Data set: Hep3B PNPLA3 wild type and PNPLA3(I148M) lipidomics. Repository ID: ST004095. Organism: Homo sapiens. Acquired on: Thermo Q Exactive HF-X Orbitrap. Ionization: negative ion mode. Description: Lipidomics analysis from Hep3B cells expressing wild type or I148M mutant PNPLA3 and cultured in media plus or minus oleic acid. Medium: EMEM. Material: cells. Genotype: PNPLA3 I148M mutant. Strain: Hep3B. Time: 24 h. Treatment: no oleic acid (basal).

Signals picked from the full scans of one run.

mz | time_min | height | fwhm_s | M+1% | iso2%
514.8929 | 19.99 | 1.3e5 | 17 | - | -
538.9595 | 19.99 | 9.2e4 | 10 | - | -
612.5644 | 19.99 | 8.5e4 | 75 | - | -
695.6549 | 19.99 | 6.2e4 | 20 | - | -
404.9291 | 19.99 | 5.6e4 | 6 | - | -
542.4861 | 19.99 | 4.1e4 | 18 | - | -
776.5454 | 19.99 | 4.1e4 | 20 | - | -
566.9019 | 19.99 | 4.0e4 | 14 | - | -
688.9574 | 19.99 | 4.0e4 | 55 | - | -
384.9473 | 19.99 | 3.8e4 | 9 | - | -
567.5364 | 19.99 | 3.6e4 | 6 | - | -
530.8673 | 19.99 | 3.4e4 | 23 | - | -
556.5014 | 20.00 | 1.3e5 | 74 | - | -
367.9605 | 20.00 | 4.8e4 | 12 | - | -
203.9284 | 20.00 | 4.0e4 | 18 | - | -
295.2279 | 20.00 | 3.7e4 | 6 | - | -
407.1686 | 20.02 | 8.5e4 | 11 | - | -
624.8683 | 20.02 | 4.7e4 | 20 | - | -
1012.8743 | 20.02 | 4.4e4 | 23 | - | -
520.8868 | 20.02 | 3.7e4 | 28 | - | -
636.6382 | 20.05 | 5.9e4 | 63 | - | -
572.9243 | 20.05 | 4.3e4 | 14 | - | -
797.6024 | 20.06 | 1.6e5 | 8 | - | -
794.6322 | 20.06 | 7.1e4 | 8 | - | -
763.6048 | 20.06 | 6.4e4 | 24 | - | -
724.8732 | 20.06 | 4.3e4 | 34 | - | -
861.5919 | 20.06 | 3.8e4 | 20 | - | -
813.5979 | 20.09 | 3.2e5 | 9 | - | -
815.6045 | 20.09 | 5.6e4 | 7 | - | -
607.6037 | 20.11 | 1.4e5 | 102 | - | -
742.6319 | 20.11 | 3.9e4 | 7 | - | -
844.5956 | 20.12 | 3.8e4 | 7 | - | -
716.6165 | 20.12 | 3.6e4 | 6 | - | -
444.8909 | 20.14 | 4.1e4 | 32 | - | -
436.9494 | 20.15 | 8.4e4 | 34 | - | -
280.8983 | 20.15 | 6.4e4 | 5 | - | -
744.5980 | 20.15 | 5.1e4 | 134 | - | -
757.6463 | 20.15 | 4.4e4 | 58 | - | -
581.1381 | 20.15 | 3.7e4 | 68 | - | -
504.9363 | 20.17 | 2.7e5 | 18 | - | -
306.9189 | 20.17 | 1.7e5 | 6 | - | -
400.9092 | 20.17 | 1.4e5 | 7 | - | -
442.8939 | 20.17 | 9.0e4 | 7 | - | -
333.9378 | 20.17 | 7.5e4 | 7 | - | -
430.9275 | 20.17 | 7.4e4 | 7 | - | -
265.9506 | 20.17 | 4.6e4 | 7 | - | -
248.9405 | 20.18 | 8.7e4 | 33 | - | -
435.8938 | 20.18 | 6.5e4 | 6 | - | -
368.8893 | 20.18 | 5.9e4 | 7 | - | -
514.4542 | 20.18 | 4.5e4 | 31 | - | -
328.9804 | 20.18 | 4.4e4 | 6 | - | -
376.9036 | 20.18 | 4.0e4 | 18 | - | -
623.5993 | 20.18 | 3.6e4 | 15 | - | -
248.9842 | 20.20 | 8.8e4 | 5 | - | -
650.6542 | 20.20 | 7.6e4 | 23 | - | -
608.6071 | 20.20 | 6.9e4 | 65 | - | -
304.9140 | 20.20 | 6.7e4 | 17 | - | -
207.0883 | 20.20 | 6.6e4 | 12 | - | -
218.8775 | 20.20 | 6.2e4 | 17 | - | -
215.1283 | 20.20 | 4.5e4 | 9 | - | -
239.9026 | 20.20 | 4.2e4 | 14 | - | -
396.8909 | 20.20 | 4.1e4 | 12 | - | -
513.4327 | 20.20 | 3.6e4 | 27 | - | -
362.9409 | 20.21 | 1.5e5 | 15 | - | -
925.7505 | 20.21 | 1.0e5 | 4 | 52 | -
951.7662 | 20.21 | 4.9e4 | 10 | - | -
227.9665 | 20.21 | 4.0e4 | 18 | - | -
776.5448 | 20.21 | 3.7e4 | 38 | - | -
901.7505 | 20.22 | 1.8e5 | 8 | 55 | 27
303.9134 | 20.22 | 6.9e4 | 11 | - | -
228.9632 | 20.22 | 5.4e4 | 13 | - | -
856.7624 | 20.22 | 5.1e4 | 4 | - | -
336.9414 | 20.24 | 9.3e4 | 13 | - | -
849.7188 | 20.25 | 3.1e5 | 5 | 65 | 23
226.9657 | 20.25 | 2.8e5 | 11 | - | -
225.0072 | 20.25 | 9.1e4 | 7 | - | -
371.9009 | 20.25 | 5.6e4 | 16 | - | -
285.9086 | 20.25 | 5.6e4 | 13 | - | -
210.9685 | 20.25 | 3.9e4 | 16 | - | -
249.0290 | 20.27 | 1.4e5 | 21 | - | -
823.7028 | 20.27 | 6.2e4 | 4 | - | -
299.0262 | 20.27 | 5.7e4 | 5 | - | -
229.1442 | 20.27 | 3.6e4 | 38 | - | -
927.7651 | 20.29 | 9.0e4 | 5 | - | -
429.1505 | 20.29 | 6.2e4 | 8 | - | -
266.9322 | 20.29 | 6.2e4 | 16 | - | -
288.9364 | 20.29 | 5.7e4 | 12 | - | -
387.1023 | 20.29 | 4.1e4 | 48 | - | -
225.8968 | 20.29 | 3.7e4 | 18 | - | -
412.3875 | 20.29 | 3.5e4 | 56 | - | -
249.0355 | 20.30 | 1.6e5 | 9 | - | -
404.9289 | 20.30 | 1.1e5 | 13 | - | -
486.0023 | 20.30 | 4.1e4 | 16 | - | -
356.1438 | 20.30 | 4.0e4 | 23 | - | -
269.2120 | 20.30 | 3.7e4 | 13 | - | -
250.9643 | 20.31 | 3.2e5 | 36 | - | -
204.9700 | 20.31 | 1.7e5 | 17 | - | -
250.1083 | 20.31 | 1.2e5 | 16 | - | -
247.8200 | 20.31 | 1.2e5 | 16 | - | -
248.9885 | 20.31 | 9.5e4 | 20 | - | -
248.9359 | 20.31 | 7.5e4 | 23 | - | -
248.9274 | 20.31 | 6.6e4 | 23 | - | -
248.7133 | 20.31 | 5.9e4 | 5 | - | -
328.9034 | 20.31 | 5.1e4 | 7 | - | -
394.8918 | 20.31 | 4.7e4 | 33 | - | -
265.9374 | 20.31 | 3.9e4 | 10 | - | -
248.9840 | 20.33 | 8.3e4 | 6 | - | -
357.0112 | 20.33 | 6.2e4 | 15 | - | -
371.0446 | 20.33 | 4.6e4 | 13 | - | -
240.9283 | 20.33 | 4.4e4 | 21 | - | -
316.9584 | 20.33 | 4.1e4 | 13 | - | -
260.9161 | 20.33 | 3.8e4 | 22 | - | -
385.9387 | 20.34 | 2.4e5 | 24 | - | -
446.9057 | 20.34 | 1.9e5 | 24 | - | -
332.9219 | 20.34 | 1.5e5 | 30 | - | -
238.9315 | 20.34 | 1.5e5 | 26 | - | -
214.4033 | 20.34 | 8.9e4 | 26 | - | -
1406.0069 | 20.34 | 7.5e4 | 13 | - | -
640.5951 | 20.34 | 6.6e4 | 24 | - | -
317.9511 | 20.34 | 6.3e4 | 54 | - | -
265.9505 | 20.34 | 4.3e4 | 19 | - | -
302.8297 | 20.34 | 4.1e4 | 15 | - | -
625.5772 | 20.34 | 3.4e4 | 9 | - | -
402.9845 | 20.36 | 1.6e5 | 25 | - | -
400.9091 | 20.36 | 1.5e5 | 24 | - | -
333.9380 | 20.36 | 7.6e4 | 23 | - | -
522.9144 | 20.36 | 6.9e4 | 22 | - | -
1432.0245 | 20.36 | 6.6e4 | 15 | 103 | -
464.9547 | 20.36 | 5.7e4 | 22 | - | -
460.9436 | 20.36 | 3.5e4 | 19 | - | -
624.8683 | 20.37 | 5.4e4 | 19 | - | -
572.8531 | 20.37 | 3.8e4 | 8 | - | -
736.5849 | 20.39 | 9.7e4 | 19 | - | -
612.5638 | 20.39 | 8.3e4 | 25 | - | -
510.8814 | 20.39 | 7.9e4 | 21 | - | -
582.5310 | 20.39 | 3.9e4 | 24 | - | -
692.8565 | 20.39 | 3.8e4 | 15 | - | -
572.9245 | 20.40 | 6.3e4 | 18 | - | -
715.6131 | 20.40 | 6.3e4 | 21 | - | -
1407.0122 | 20.40 | 5.0e4 | 13 | - | -
794.6323 | 20.40 | 4.5e4 | 17 | - | -
462.3226 | 20.40 | 4.4e4 | 22 | - | -
280.8983 | 20.42 | 6.5e4 | 22 | - | -
611.5617 | 20.43 | 1.7e5 | 26 | - | -
410.9514 | 20.43 | 6.8e4 | 21 | - | -
556.8803 | 20.43 | 5.3e4 | 19 | - | -
295.9520 | 20.43 | 5.0e4 | 47 | - | -
566.9024 | 20.43 | 4.2e4 | 19 | - | -
528.4698 | 20.45 | 1.7e5 | 28 | - | -
639.5931 | 20.45 | 1.3e5 | 26 | - | -
239.1288 | 20.45 | 3.5e4 | 23 | - | -
504.9364 | 20.46 | 2.8e5 | 22 | 16 | -
249.0283 | 20.46 | 1.0e5 | 7 | - | -
488.8932 | 20.46 | 4.9e4 | 13 | - | -
514.4543 | 20.46 | 4.7e4 | 24 | - | -
650.8680 | 20.46 | 3.7e4 | 17 | - | -
436.9493 | 20.48 | 8.6e4 | 25 | - | -
308.9160 | 20.48 | 6.8e4 | 9 | - | -
300.9019 | 20.48 | 5.8e4 | 13 | - | -
498.9161 | 20.48 | 4.8e4 | 18 | - | -
392.9562 | 20.48 | 4.4e4 | 22 | - | -
418.9587 | 20.48 | 3.5e4 | 22 | - | -
248.8878 | 20.49 | 2.1e5 | 30 | - | -
306.9189 | 20.49 | 1.9e5 | 24 | - | -
536.8838 | 20.49 | 1.7e5 | 23 | - | -
622.6225 | 20.49 | 7.9e4 | 60 | - | -
386.9394 | 20.49 | 6.6e4 | 24 | - | -
748.6190 | 20.49 | 5.1e4 | 24 | - | -
273.9804 | 20.49 | 5.0e4 | 22 | - | -
696.6582 | 20.49 | 3.9e4 | 18 | - | -
773.6414 | 20.49 | 3.8e4 | 20 | - | -
514.8929 | 20.51 | 1.3e5 | 22 | - | -
468.8965 | 20.51 | 1.1e5 | 23 | - | -
376.9037 | 20.51 | 6.3e4 | 14 | - | -
439.8884 | 20.51 | 5.6e4 | 28 | - | -
600.9301 | 20.51 | 5.0e4 | 11 | - | -
396.9676 | 20.51 | 4.9e4 | 15 | - | -
532.9424 | 20.51 | 4.5e4 | 17 | - | -
540.9051 | 20.51 | 4.5e4 | 20 | - | -
203.9405 | 20.51 | 3.7e4 | 18 | - | -
390.8807 | 20.51 | 3.5e4 | 9 | - | -
458.8674 | 20.51 | 3.5e4 | 19 | - | -
374.9065 | 20.52 | 1.3e5 | 23 | - | -
248.9845 | 20.52 | 6.6e4 | 13 | - | -
436.8768 | 20.52 | 5.5e4 | 16 | - | -
444.8911 | 20.52 | 3.8e4 | 19 | - | -
396.8911 | 20.52 | 3.5e4 | 22 | - | -
503.9355 | 20.52 | 3.5e4 | 18 | - | -
300.9751 | 20.54 | 1.8e5 | 327 | - | -
606.9474 | 20.54 | 6.7e4 | 19 | - | -
471.4040 | 20.54 | 5.5e4 | 27 | - | -
469.9131 | 20.54 | 4.6e4 | 22 | - | -
504.8651 | 20.54 | 4.4e4 | 18 | - | -
248.7133 | 20.54 | 4.2e4 | 5 | - | -
637.5907 | 20.54 | 3.9e4 | 19 | - | -
683.6559 | 20.54 | 3.9e4 | 26 | - | -
588.8977 | 20.55 | 1.6e5 | 21 | - | -
674.9346 | 20.55 | 4.7e4 | 9 | - | -
724.8727 | 20.55 | 4.7e4 | 15 | - | -
645.1507 | 20.55 | 3.7e4 | 6 | - | -
